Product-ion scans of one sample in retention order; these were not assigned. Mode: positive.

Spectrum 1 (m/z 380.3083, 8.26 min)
99.112 / 95, 106.032 / 111, 141.161 / 1000, 142.166 / 229, 149.025 / 87, 152.025 / 87, 177.096 / 115, 223.145 / 407, 224.144 / 146, 252.033 / 83, 271.159 / 107, 323.177 / 107, 363.302 / 217, 364.306 / 87

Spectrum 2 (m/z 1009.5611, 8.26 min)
123.080 / 909, 141.126 / 1000, 455.221 / 705, 499.284 / 773, 523.277 / 841, 577.369 / 750, 709.407 / 886, 777.473 / 637, 883.466 / 818, 935.650 / 727, 939.691 / 682, 993.733 / 705, 1004.646 / 773, 1005.648 / 977

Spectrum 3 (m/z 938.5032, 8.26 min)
105.032 / 285, 145.124 / 233, 177.091 / 569, 184.104 / 182, 199.168 / 1000, 201.113 / 336, 253.208 / 182, 377.188 / 423, 378.200 / 256, 399.278 / 285, 577.305 / 190, 599.289 / 226, 621.352 / 416, 799.132 / 197

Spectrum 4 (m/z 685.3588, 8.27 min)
107.035 / 284, 117.069 / 296, 125.097 / 307, 178.093 / 852, 321.107 / 739, 322.112 / 386, 337.093 / 421, 338.106 / 330, 385.281 / 1000, 397.224 / 648, 499.295 / 545, 654.467 / 534, 682.440 / 296, 683.369 / 512

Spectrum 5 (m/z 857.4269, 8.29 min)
105.032 / 388, 177.089 / 1000, 178.093 / 242, 314.238 / 242, 369.146 / 218, 378.199 / 251, 499.300 / 334, 535.324 / 254, 545.232 / 348, 599.281 / 231, 735.432 / 224, 745.339 / 576, 853.511 / 237, 854.513 / 335

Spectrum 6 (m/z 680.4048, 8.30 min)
105.032 / 323, 111.043 / 145, 177.089 / 1000, 178.093 / 117, 337.103 / 154, 341.268 / 529, 342.270 / 204, 365.134 / 627, 366.135 / 106, 377.193 / 561, 378.197 / 143, 523.252 / 67, 541.372 / 216, 663.406 / 145

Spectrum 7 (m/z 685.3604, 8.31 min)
105.031 / 1000, 111.040 / 240, 123.042 / 160, 177.090 / 639, 178.094 / 532, 201.110 / 228, 341.266 / 169, 342.268 / 497, 377.196 / 163, 378.198 / 393, 379.199 / 216, 399.175 / 172, 545.231 / 314, 546.239 / 172

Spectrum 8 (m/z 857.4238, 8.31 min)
105.031 / 666, 123.044 / 704, 175.125 / 463, 177.090 / 1000, 201.115 / 463, 417.178 / 611, 545.225 / 815, 623.324 / 518, 685.385 / 630, 735.443 / 537, 745.336 / 555, 746.351 / 574, 853.507 / 537, 855.558 / 481

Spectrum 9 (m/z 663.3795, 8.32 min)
101.058 / 52, 105.031 / 256, 111.042 / 96, 123.042 / 90, 177.089 / 1000, 178.092 / 139, 183.102 / 52, 341.267 / 766, 342.269 / 112, 377.193 / 887, 378.199 / 214, 505.240 / 75, 541.370 / 202, 542.370 / 120

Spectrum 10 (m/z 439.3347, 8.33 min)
105.068 / 1000, 112.997 / 569, 119.046 / 483, 119.082 / 431, 121.100 / 621, 133.101 / 397, 149.135 / 466, 177.165 / 431, 189.161 / 535, 205.158 / 397, 258.212 / 397, 269.159 / 397, 422.361 / 483, 423.354 / 862

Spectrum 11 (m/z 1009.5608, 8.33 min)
129.053 / 625, 177.088 / 594, 202.115 / 641, 309.276 / 516, 429.247 / 641, 537.300 / 484, 709.406 / 610, 710.420 / 406, 777.457 / 641, 897.469 / 687, 923.530 / 422, 924.530 / 422, 1005.653 / 1000, 1006.644 / 891

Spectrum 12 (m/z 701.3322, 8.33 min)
105.031 / 120, 119.094 / 80, 163.079 / 80, 232.152 / 90, 309.290 / 87, 312.248 / 93, 326.103 / 97, 337.102 / 1000, 338.108 / 263, 339.111 / 133, 377.194 / 223, 378.198 / 120, 666.468 / 90, 698.466 / 120

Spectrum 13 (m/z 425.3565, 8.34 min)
171.112 / 64, 177.157 / 68, 206.129 / 68, 245.187 / 68, 255.202 / 68, 268.169 / 74, 311.283 / 74, 339.109 / 80, 365.130 / 74, 385.282 / 1000, 386.287 / 319, 387.289 / 169, 407.365 / 71, 423.195 / 359

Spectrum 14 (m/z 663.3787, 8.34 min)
105.032 / 120, 123.042 / 33, 129.052 / 31, 177.089 / 1000, 178.093 / 125, 201.111 / 30, 269.210 / 40, 341.267 / 742, 342.268 / 132, 377.194 / 532, 378.198 / 138, 505.240 / 60, 541.370 / 139, 542.374 / 44

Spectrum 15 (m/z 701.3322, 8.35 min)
105.032 / 210, 177.096 / 147, 198.183 / 107, 265.094 / 121, 319.062 / 98, 335.207 / 107, 337.102 / 1000, 338.106 / 527, 343.156 / 98, 365.138 / 165, 369.249 / 98, 377.190 / 196, 654.893 / 107, 699.437 / 161

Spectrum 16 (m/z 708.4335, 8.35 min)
129.985 / 44, 281.243 / 44, 323.313 / 46, 325.225 / 52, 337.096 / 73, 364.162 / 52, 365.134 / 1000, 366.136 / 302, 367.310 / 46, 377.190 / 50, 541.356 / 52, 667.428 / 43, 683.030 / 46, 706.377 / 52

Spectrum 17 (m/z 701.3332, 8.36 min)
105.032 / 145, 163.072 / 398, 177.088 / 107, 193.080 / 128, 315.273 / 90, 337.102 / 1000, 338.106 / 215, 343.143 / 142, 356.159 / 87, 377.191 / 197, 378.192 / 142, 698.462 / 93, 699.395 / 93, 699.443 / 93

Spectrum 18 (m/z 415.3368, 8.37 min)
109.098 / 451, 117.069 / 471, 161.138 / 451, 185.128 / 431, 193.111 / 490, 211.147 / 490, 244.176 / 451, 273.025 / 667, 289.214 / 431, 293.191 / 451, 363.252 / 451, 397.336 / 1000, 401.218 / 844, 413.257 / 804

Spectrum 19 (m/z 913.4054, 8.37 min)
105.032 / 779, 111.041 / 394, 177.088 / 510, 269.045 / 308, 345.129 / 289, 477.303 / 269, 527.213 / 337, 577.291 / 442, 578.314 / 375, 599.282 / 1000, 600.285 / 856, 617.290 / 577, 686.398 / 356, 911.651 / 346

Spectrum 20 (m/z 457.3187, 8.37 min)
119.081 / 742, 129.069 / 709, 175.011 / 1000, 179.118 / 806, 217.153 / 677, 227.117 / 677, 321.232 / 935, 337.759 / 871, 369.302 / 806, 414.187 / 677, 422.347 / 677, 442.296 / 677, 455.178 / 677, 455.335 / 677

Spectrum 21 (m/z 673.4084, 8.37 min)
111.044 / 595, 175.009 / 507, 185.117 / 430, 193.027 / 342, 233.171 / 469, 273.166 / 722, 274.170 / 684, 295.148 / 393, 313.162 / 1000, 314.275 / 380, 353.161 / 443, 365.132 / 481, 393.133 / 430, 671.411 / 469

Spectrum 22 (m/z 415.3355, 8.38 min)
129.066 / 447, 133.102 / 341, 145.103 / 271, 175.112 / 482, 176.105 / 282, 177.087 / 423, 253.199 / 282, 273.021 / 329, 282.278 / 294, 283.241 / 306, 397.343 / 329, 401.212 / 1000, 413.183 / 612, 413.260 / 588

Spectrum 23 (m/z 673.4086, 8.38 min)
111.046 / 472, 129.054 / 322, 175.012 / 483, 273.170 / 552, 274.165 / 495, 285.148 / 333, 295.152 / 391, 296.146 / 437, 313.163 / 1000, 314.160 / 333, 393.130 / 483, 394.131 / 357, 401.284 / 333, 533.279 / 483

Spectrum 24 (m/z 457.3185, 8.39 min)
141.079 / 286, 153.053 / 300, 171.063 / 1000, 172.065 / 343, 199.168 / 814, 219.000 / 329, 283.187 / 286, 317.180 / 300, 323.244 / 314, 347.222 / 300, 385.280 / 657, 415.312 / 343, 455.191 / 386, 455.328 / 414

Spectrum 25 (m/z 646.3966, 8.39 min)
141.121 / 411, 162.093 / 411, 189.123 / 571, 192.131 / 429, 199.108 / 411, 280.157 / 714, 282.154 / 429, 332.185 / 411, 337.105 / 1000, 371.134 / 446, 454.288 / 446, 474.282 / 464, 487.398 / 500, 568.428 / 536

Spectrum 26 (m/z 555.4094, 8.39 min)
145.100 / 90, 166.094 / 56, 177.087 / 71, 191.122 / 69, 208.125 / 81, 227.127 / 58, 234.109 / 142, 236.126 / 250, 252.123 / 155, 254.135 / 1000, 255.138 / 161, 366.258 / 106, 478.394 / 113, 538.402 / 69

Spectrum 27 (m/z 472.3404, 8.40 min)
107.047 / 25, 125.058 / 47, 153.052 / 262, 171.064 / 1000, 172.066 / 74, 283.187 / 156, 284.191 / 23, 395.314 / 39

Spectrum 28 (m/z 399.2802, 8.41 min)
105.033 / 500, 125.055 / 548, 133.097 / 500, 154.052 / 476, 155.068 / 524, 161.130 / 524, 186.135 / 595, 199.072 / 476, 245.120 / 1000, 260.142 / 452, 267.222 / 810, 275.165 / 476, 288.045 / 571, 397.410 / 500

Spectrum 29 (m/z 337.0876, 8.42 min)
123.115 / 397, 128.104 / 298, 149.126 / 258, 151.149 / 252, 167.139 / 404, 170.151 / 272, 181.158 / 265, 207.209 / 298, 226.213 / 404, 240.230 / 305, 254.246 / 358, 303.303 / 457, 321.312 / 1000, 322.321 / 252

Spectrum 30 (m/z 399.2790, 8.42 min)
97.063 / 355, 135.114 / 387, 177.085 / 581, 181.159 / 355, 202.166 / 355, 245.121 / 548, 259.144 / 1000, 280.174 / 371, 300.159 / 323, 339.109 / 339, 351.824 / 387, 372.879 / 403, 397.294 / 290

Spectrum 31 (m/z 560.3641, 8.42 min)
132.076 / 362, 141.053 / 362, 161.095 / 391, 239.094 / 406, 256.144 / 478, 257.095 / 594, 274.170 / 638, 336.150 / 377, 337.099 / 797, 369.224 / 464, 390.257 / 391, 523.404 / 420, 541.403 / 507, 558.376 / 1000

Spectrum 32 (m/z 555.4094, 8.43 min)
119.084 / 118, 121.098 / 154, 163.110 / 147, 177.093 / 115, 190.122 / 107, 236.125 / 607, 237.131 / 181, 252.122 / 204, 254.137 / 1000, 255.136 / 134, 366.261 / 526, 367.263 / 165, 369.227 / 175, 478.384 / 170

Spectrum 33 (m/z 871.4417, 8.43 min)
105.032 / 406, 177.086 / 427, 338.094 / 271, 417.193 / 646, 448.263 / 406, 495.300 / 302, 521.209 / 271, 545.239 / 271, 560.388 / 1000, 561.390 / 354, 695.403 / 354, 749.438 / 364, 868.520 / 458, 869.507 / 281

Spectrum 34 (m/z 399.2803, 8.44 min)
119.083 / 337, 136.119 / 314, 157.100 / 279, 196.967 / 233, 201.107 / 244, 203.168 / 279, 227.176 / 256, 245.124 / 547, 250.268 / 302, 259.114 / 244, 259.141 / 430, 284.242 / 244, 396.369 / 1000, 397.376 / 837

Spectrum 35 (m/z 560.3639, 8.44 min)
109.065 / 1000, 119.085 / 650, 165.025 / 575, 190.125 / 625, 192.134 / 575, 197.152 / 550, 201.107 / 550, 238.137 / 575, 240.095 / 600, 255.142 / 900, 257.100 / 1000, 307.178 / 550, 351.179 / 575, 414.276 / 625

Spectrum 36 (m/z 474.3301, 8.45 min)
95.047 / 275, 108.050 / 200, 111.080 / 208, 125.057 / 200, 153.050 / 333, 153.087 / 433, 171.063 / 1000, 172.068 / 342, 175.009 / 242, 179.001 / 217, 193.083 / 200, 195.041 / 300, 284.194 / 242, 335.191 / 250

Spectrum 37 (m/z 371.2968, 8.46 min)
101.057 / 183, 111.043 / 223, 112.046 / 52, 113.132 / 94, 129.053 / 1000, 130.056 / 85, 131.055 / 68, 147.062 / 427, 173.024 / 49, 241.177 / 148, 257.031 / 56, 259.187 / 94, 263.194 / 54, 369.258 / 87

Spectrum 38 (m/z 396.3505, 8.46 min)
95.083 / 181, 105.069 / 351, 109.100 / 213, 131.083 / 235, 145.098 / 367, 147.115 / 317, 157.099 / 188, 159.115 / 461, 173.132 / 214, 187.145 / 172, 241.192 / 224, 255.211 / 216, 393.293 / 811, 394.297 / 1000

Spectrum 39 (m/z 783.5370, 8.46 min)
149.021 / 20, 393.295 / 1000, 394.298 / 284, 395.300 / 47, 413.264 / 371, 414.267 / 117, 415.269 / 27

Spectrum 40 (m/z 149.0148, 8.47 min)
93.029 / 304, 104.952 / 290, 105.030 / 957, 121.027 / 1000

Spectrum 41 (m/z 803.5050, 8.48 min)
107.087 / 37, 141.112 / 38, 149.029 / 37, 301.139 / 60, 365.133 / 149, 366.140 / 40, 413.264 / 1000, 413.382 / 45, 414.266 / 377, 415.272 / 48, 489.354 / 48, 490.348 / 46, 665.482 / 46, 693.435 / 43

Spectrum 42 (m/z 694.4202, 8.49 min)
101.057 / 100, 105.032 / 361, 111.041 / 136, 123.040 / 121, 177.089 / 1000, 178.093 / 250, 201.111 / 102, 355.282 / 497, 356.286 / 195, 365.134 / 115, 377.195 / 499, 378.198 / 121, 555.388 / 219, 677.424 / 246

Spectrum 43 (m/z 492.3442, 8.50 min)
105.030 / 280, 106.033 / 122, 143.104 / 132, 149.024 / 113, 177.088 / 1000, 178.093 / 170, 211.167 / 158, 281.244 / 113, 335.292 / 412, 336.299 / 209, 353.301 / 588, 354.307 / 277, 355.321 / 106, 451.365 / 103

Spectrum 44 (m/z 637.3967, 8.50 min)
105.035 / 566, 159.112 / 453, 223.143 / 1000, 259.165 / 604, 265.188 / 472, 337.102 / 736, 414.272 / 472, 429.190 / 472, 509.349 / 472, 577.453 / 773, 578.446 / 528, 633.439 / 641, 634.445 / 641, 635.454 / 622

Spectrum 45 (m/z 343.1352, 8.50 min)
105.032 / 523, 125.042 / 58, 139.999 / 65, 163.073 / 1000, 164.074 / 102, 303.042 / 62, 327.075 / 58, 341.272 / 55, 341.360 / 65

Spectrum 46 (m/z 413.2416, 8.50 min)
95.081 / 234, 97.068 / 277, 105.032 / 351, 111.044 / 553, 123.044 / 383, 143.088 / 500, 177.087 / 1000, 178.092 / 255, 273.170 / 234, 287.123 / 383, 395.363 / 670, 397.339 / 319, 411.308 / 521, 411.356 / 351

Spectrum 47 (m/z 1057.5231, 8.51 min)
105.035 / 478, 129.053 / 478, 177.088 / 949, 201.111 / 761, 313.234 / 942, 377.186 / 435, 481.274 / 522, 545.229 / 659, 681.382 / 761, 735.423 / 471, 745.333 / 942, 945.445 / 811, 1053.608 / 1000, 1054.614 / 848

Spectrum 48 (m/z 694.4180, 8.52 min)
105.032 / 86, 123.041 / 64, 129.051 / 73, 177.089 / 1000, 178.093 / 103, 201.108 / 67, 355.281 / 375, 356.284 / 103, 377.193 / 266, 378.194 / 75, 381.108 / 57, 555.381 / 82, 556.385 / 55, 677.417 / 178

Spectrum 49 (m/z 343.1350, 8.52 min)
105.031 / 500, 106.033 / 74, 129.053 / 65, 141.069 / 68, 151.073 / 71, 163.073 / 1000, 164.077 / 188, 165.078 / 68, 203.060 / 59, 205.162 / 71, 309.168 / 76, 327.063 / 62, 328.214 / 62, 341.257 / 94

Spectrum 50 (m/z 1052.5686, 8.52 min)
111.041 / 163, 129.053 / 308, 177.089 / 1000, 178.093 / 163, 183.098 / 230, 201.110 / 563, 313.235 / 630, 377.192 / 363, 401.212 / 248, 681.383 / 296, 745.336 / 207, 799.385 / 178, 935.523 / 185, 945.434 / 167

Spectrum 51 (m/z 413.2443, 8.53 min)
105.029 / 211, 111.038 / 183, 174.809 / 220, 177.089 / 1000, 178.166 / 183, 201.110 / 202, 239.236 / 220, 287.122 / 193, 305.244 / 202, 330.968 / 211, 344.106 / 183, 353.863 / 202, 411.307 / 578, 411.362 / 257

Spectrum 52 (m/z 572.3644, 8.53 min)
103.054 / 291, 107.048 / 264, 117.069 / 218, 120.059 / 218, 149.093 / 218, 174.124 / 318, 175.107 / 1000, 202.118 / 509, 203.120 / 409, 231.122 / 227, 246.162 / 273, 248.123 / 536, 317.165 / 309, 400.245 / 255

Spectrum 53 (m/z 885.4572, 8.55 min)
105.031 / 304, 177.089 / 1000, 341.267 / 203, 342.267 / 206, 369.149 / 168, 399.172 / 200, 509.299 / 254, 545.233 / 419, 572.391 / 451, 573.393 / 224, 745.341 / 484, 746.345 / 209, 881.538 / 200, 882.559 / 177

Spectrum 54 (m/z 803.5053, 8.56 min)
175.013 / 55, 183.139 / 29, 289.160 / 29, 337.100 / 53, 338.111 / 36, 365.134 / 378, 366.137 / 77, 413.178 / 38, 413.264 / 1000, 414.266 / 267, 415.269 / 29, 445.165 / 35, 461.209 / 32, 486.357 / 82

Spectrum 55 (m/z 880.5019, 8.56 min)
101.056 / 129, 105.032 / 328, 111.044 / 437, 177.089 / 1000, 178.094 / 158, 201.109 / 161, 341.265 / 514, 342.273 / 105, 377.195 / 394, 487.364 / 126, 541.372 / 167, 563.358 / 137, 745.345 / 178, 863.513 / 131

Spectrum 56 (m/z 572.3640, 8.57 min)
105.019 / 292, 118.067 / 281, 131.091 / 333, 133.062 / 406, 142.077 / 281, 158.107 / 375, 174.127 / 479, 175.109 / 552, 185.152 / 333, 202.121 / 1000, 248.129 / 521, 266.141 / 354, 268.147 / 333, 365.132 / 406

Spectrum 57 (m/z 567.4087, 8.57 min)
91.053 / 45, 105.066 / 49, 120.053 / 42, 174.123 / 48, 175.108 / 71, 202.122 / 282, 203.121 / 46, 220.132 / 67, 248.126 / 312, 249.131 / 61, 266.136 / 1000, 267.140 / 170, 378.262 / 222, 379.262 / 54

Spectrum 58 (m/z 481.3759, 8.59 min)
121.099 / 52, 131.086 / 61, 141.111 / 55, 148.110 / 144, 149.094 / 85, 166.121 / 61, 177.089 / 113, 194.116 / 94, 222.110 / 1000, 223.113 / 160, 240.121 / 403, 334.237 / 129, 352.245 / 174, 479.367 / 57

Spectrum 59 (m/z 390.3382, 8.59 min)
105.029 / 36, 121.027 / 72, 122.030 / 30, 145.122 / 31, 149.021 / 550, 150.026 / 86, 163.130 / 47, 175.093 / 30, 177.091 / 33, 251.042 / 126, 255.229 / 1000, 256.233 / 182, 257.239 / 48, 373.333 / 73

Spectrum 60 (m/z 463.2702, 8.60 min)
175.013 / 284, 177.087 / 304, 194.119 / 304, 196.994 / 235, 222.110 / 1000, 240.123 / 382, 241.119 / 470, 263.178 / 245, 309.275 / 921, 323.133 / 627, 337.149 / 569, 342.268 / 235, 447.402 / 274, 460.727 / 284

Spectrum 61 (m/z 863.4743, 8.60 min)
105.031 / 234, 111.043 / 203, 177.090 / 1000, 178.092 / 193, 201.110 / 121, 341.265 / 811, 342.272 / 170, 377.194 / 780, 378.198 / 201, 541.372 / 721, 542.376 / 298, 577.297 / 333, 578.300 / 164, 741.477 / 283

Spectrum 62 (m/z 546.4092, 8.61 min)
111.042 / 25, 129.053 / 35, 201.111 / 101, 239.237 / 39, 257.248 / 42, 273.167 / 228, 274.173 / 38, 311.292 / 1000, 312.295 / 145, 329.305 / 32, 511.398 / 95, 512.398 / 43, 529.410 / 93, 530.409 / 52

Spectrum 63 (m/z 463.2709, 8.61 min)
102.126 / 453, 107.963 / 359, 109.104 / 469, 135.110 / 359, 177.090 / 359, 178.092 / 391, 222.105 / 563, 241.017 / 359, 243.940 / 359, 323.132 / 453, 324.140 / 375, 337.152 / 1000, 338.149 / 609, 341.276 / 515

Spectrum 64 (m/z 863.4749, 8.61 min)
105.033 / 229, 177.089 / 1000, 178.090 / 286, 201.109 / 136, 341.266 / 592, 342.271 / 185, 377.192 / 653, 378.196 / 152, 541.370 / 503, 542.373 / 283, 577.296 / 597, 578.307 / 187, 741.473 / 136, 860.580 / 176

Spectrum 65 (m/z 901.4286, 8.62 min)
95.079 / 184, 175.014 / 688, 177.092 / 304, 196.990 / 184, 251.989 / 192, 287.065 / 192, 422.335 / 184, 442.318 / 232, 463.293 / 1000, 464.295 / 464, 483.364 / 192, 577.290 / 248, 709.003 / 184, 798.458 / 208

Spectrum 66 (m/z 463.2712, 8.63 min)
175.011 / 222, 177.090 / 589, 183.204 / 233, 196.997 / 311, 245.109 / 211, 321.104 / 244, 323.136 / 1000, 324.147 / 211, 325.153 / 222, 337.153 / 511, 342.141 / 233, 409.370 / 267, 415.454 / 211, 461.354 / 233

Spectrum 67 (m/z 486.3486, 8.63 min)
117.072 / 26, 175.014 / 1000, 176.017 / 82, 177.093 / 31, 193.023 / 119, 197.071 / 26, 213.072 / 27, 301.153 / 157, 315.171 / 179, 316.178 / 30, 319.168 / 29, 423.394 / 29, 441.310 / 248, 442.311 / 151

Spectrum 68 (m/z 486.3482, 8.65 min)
97.064 / 28, 109.063 / 26, 175.014 / 1000, 176.017 / 101, 193.021 / 71, 195.036 / 25, 301.154 / 113, 315.169 / 227, 316.171 / 31, 317.168 / 35, 441.311 / 196, 442.315 / 60, 451.371 / 33, 486.353 / 65

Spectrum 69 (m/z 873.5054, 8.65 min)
111.042 / 206, 175.012 / 176, 201.108 / 215, 273.165 / 253, 313.157 / 163, 423.201 / 584, 441.313 / 227, 495.255 / 1000, 496.257 / 257, 513.263 / 811, 514.267 / 296, 532.376 / 240, 593.230 / 193, 733.386 / 198

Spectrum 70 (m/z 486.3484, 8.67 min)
153.035 / 28, 175.013 / 1000, 176.017 / 97, 193.024 / 73, 261.224 / 46, 301.153 / 254, 302.159 / 40, 305.244 / 29, 315.169 / 129, 316.176 / 92, 417.182 / 39, 441.310 / 185, 442.133 / 30, 442.313 / 36

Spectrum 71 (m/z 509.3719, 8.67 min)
98.982 / 50, 105.031 / 133, 111.042 / 56, 129.053 / 97, 131.105 / 112, 177.089 / 1000, 178.093 / 120, 229.079 / 52, 239.138 / 57, 243.096 / 160, 297.240 / 67, 369.237 / 196, 369.295 / 81, 379.291 / 54

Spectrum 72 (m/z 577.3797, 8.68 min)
115.113 / 674, 141.113 / 429, 173.151 / 1000, 214.152 / 551, 261.102 / 286, 269.720 / 306, 338.310 / 541, 339.314 / 408, 341.263 / 521, 365.140 / 327, 506.294 / 286, 540.412 / 316, 563.409 / 296, 568.943 / 327

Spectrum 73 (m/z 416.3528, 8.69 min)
145.123 / 63, 149.024 / 42, 163.134 / 63, 220.214 / 33, 237.220 / 43, 281.245 / 1000, 282.250 / 137, 283.253 / 77, 309.280 / 36, 399.345 / 77, 400.350 / 58, 401.208 / 53, 401.214 / 34, 413.319 / 33

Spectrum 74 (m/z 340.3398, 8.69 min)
105.031 / 372, 143.010 / 92, 161.099 / 92, 163.073 / 1000, 164.073 / 88, 305.202 / 96, 307.220 / 100, 325.282 / 79, 337.124 / 130, 338.105 / 849, 338.183 / 96, 338.333 / 92

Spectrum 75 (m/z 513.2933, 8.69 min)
105.032 / 251, 107.963 / 79, 121.100 / 86, 131.110 / 165, 142.165 / 83, 177.089 / 1000, 178.090 / 139, 243.096 / 152, 377.192 / 274, 380.310 / 92, 475.288 / 132, 479.408 / 92, 510.396 / 162, 511.403 / 158

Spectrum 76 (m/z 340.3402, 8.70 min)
105.032 / 275, 116.052 / 88, 123.115 / 83, 141.069 / 104, 155.098 / 79, 163.073 / 1000, 240.227 / 75, 337.102 / 79, 338.107 / 896, 338.343 / 104

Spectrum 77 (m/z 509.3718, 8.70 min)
98.983 / 356, 131.103 / 607, 139.013 / 190, 141.162 / 384, 145.117 / 176, 177.114 / 208, 229.075 / 185, 239.140 / 495, 243.097 / 551, 369.239 / 1000, 370.244 / 232, 379.295 / 194, 380.307 / 273, 383.253 / 343

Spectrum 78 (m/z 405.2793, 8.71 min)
93.029 / 34, 97.000 / 37, 101.057 / 34, 121.028 / 55, 129.051 / 39, 149.021 / 1000, 150.025 / 95, 152.033 / 36, 251.044 / 111, 255.194 / 55, 265.136 / 108, 324.185 / 39, 365.136 / 50, 391.196 / 37

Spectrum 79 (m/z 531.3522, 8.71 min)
141.112 / 700, 153.089 / 575, 171.099 / 900, 185.114 / 1000, 247.070 / 825, 251.061 / 600, 256.955 / 575, 265.073 / 625, 321.111 / 625, 367.204 / 550, 512.756 / 675, 513.400 / 575, 529.238 / 575, 529.383 / 750

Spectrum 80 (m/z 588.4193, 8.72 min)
101.059 / 74, 111.042 / 88, 129.053 / 118, 201.111 / 148, 241.179 / 31, 313.235 / 1000, 314.238 / 202, 315.242 / 31, 329.157 / 45, 331.243 / 35, 441.288 / 33, 459.293 / 67, 571.418 / 123, 572.422 / 40

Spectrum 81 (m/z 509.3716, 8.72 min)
98.983 / 323, 131.105 / 877, 132.109 / 207, 141.162 / 301, 145.121 / 225, 229.078 / 149, 239.137 / 341, 243.096 / 580, 369.237 / 1000, 370.240 / 174, 379.295 / 247, 380.295 / 149, 383.258 / 464, 427.280 / 149

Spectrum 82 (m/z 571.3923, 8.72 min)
101.059 / 77, 111.042 / 57, 129.052 / 98, 201.110 / 258, 203.114 / 56, 273.168 / 80, 313.234 / 1000, 314.240 / 142, 315.233 / 83, 329.159 / 71, 331.245 / 51, 337.308 / 196, 338.311 / 77, 537.412 / 57

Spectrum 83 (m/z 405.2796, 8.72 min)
121.026 / 206, 125.002 / 43, 133.088 / 38, 141.164 / 89, 149.022 / 1000, 150.026 / 127, 167.031 / 79, 219.990 / 43, 251.045 / 84, 265.137 / 72, 307.191 / 53, 337.099 / 48, 337.168 / 40, 365.137 / 95

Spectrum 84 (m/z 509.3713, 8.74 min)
98.982 / 458, 131.104 / 1000, 132.107 / 229, 141.163 / 492, 145.121 / 393, 239.140 / 458, 240.136 / 179, 243.097 / 214, 244.103 / 209, 369.237 / 846, 379.294 / 652, 383.252 / 368, 384.253 / 184, 427.280 / 204

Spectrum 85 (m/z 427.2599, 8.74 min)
105.029 / 420, 137.137 / 380, 141.010 / 420, 171.115 / 480, 309.283 / 500, 315.231 / 580, 325.285 / 440, 328.268 / 440, 329.170 / 760, 385.276 / 560, 388.359 / 440, 395.285 / 420, 425.198 / 480, 425.286 / 1000

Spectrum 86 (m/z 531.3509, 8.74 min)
115.052 / 591, 120.960 / 500, 141.111 / 477, 171.097 / 909, 175.017 / 591, 204.983 / 477, 239.236 / 477, 251.061 / 818, 265.078 / 477, 275.129 / 500, 277.220 / 477, 391.221 / 614, 463.280 / 546, 529.358 / 1000

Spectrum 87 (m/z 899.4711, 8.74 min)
175.014 / 812, 177.090 / 729, 355.286 / 529, 441.308 / 541, 442.320 / 365, 444.313 / 529, 455.331 / 424, 463.294 / 1000, 545.232 / 624, 577.362 / 553, 599.281 / 435, 745.327 / 353, 777.474 / 529, 896.751 / 376

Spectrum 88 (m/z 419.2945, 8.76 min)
127.145 / 268, 149.021 / 1000, 150.024 / 172, 167.030 / 210, 191.179 / 166, 202.132 / 242, 217.156 / 490, 255.189 / 185, 281.243 / 223, 293.208 / 178, 307.245 / 198, 401.215 / 471, 402.219 / 274, 417.186 / 968

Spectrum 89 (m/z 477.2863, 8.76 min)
105.033 / 107, 167.036 / 112, 175.017 / 173, 177.022 / 122, 177.087 / 107, 181.116 / 97, 196.997 / 107, 211.065 / 107, 308.888 / 107, 337.152 / 1000, 337.208 / 102, 338.159 / 566, 475.294 / 342, 475.372 / 719

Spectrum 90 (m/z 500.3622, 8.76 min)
105.033 / 26, 158.006 / 26, 175.014 / 1000, 176.015 / 60, 177.089 / 105, 193.024 / 38, 217.022 / 26, 232.128 / 32, 315.170 / 305, 316.174 / 52, 455.326 / 109, 456.334 / 31, 462.303 / 27, 463.294 / 88

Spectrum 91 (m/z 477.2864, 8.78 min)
175.013 / 193, 176.015 / 140, 196.995 / 253, 239.146 / 117, 251.046 / 97, 316.173 / 127, 336.150 / 93, 337.152 / 1000, 338.157 / 183, 355.162 / 107, 435.365 / 83, 441.377 / 93, 475.291 / 147, 475.371 / 537

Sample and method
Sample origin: Homo sapiens
Mass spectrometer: maXis
Study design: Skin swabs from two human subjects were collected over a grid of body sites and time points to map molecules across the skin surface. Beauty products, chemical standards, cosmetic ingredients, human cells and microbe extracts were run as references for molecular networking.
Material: skin swab
Title: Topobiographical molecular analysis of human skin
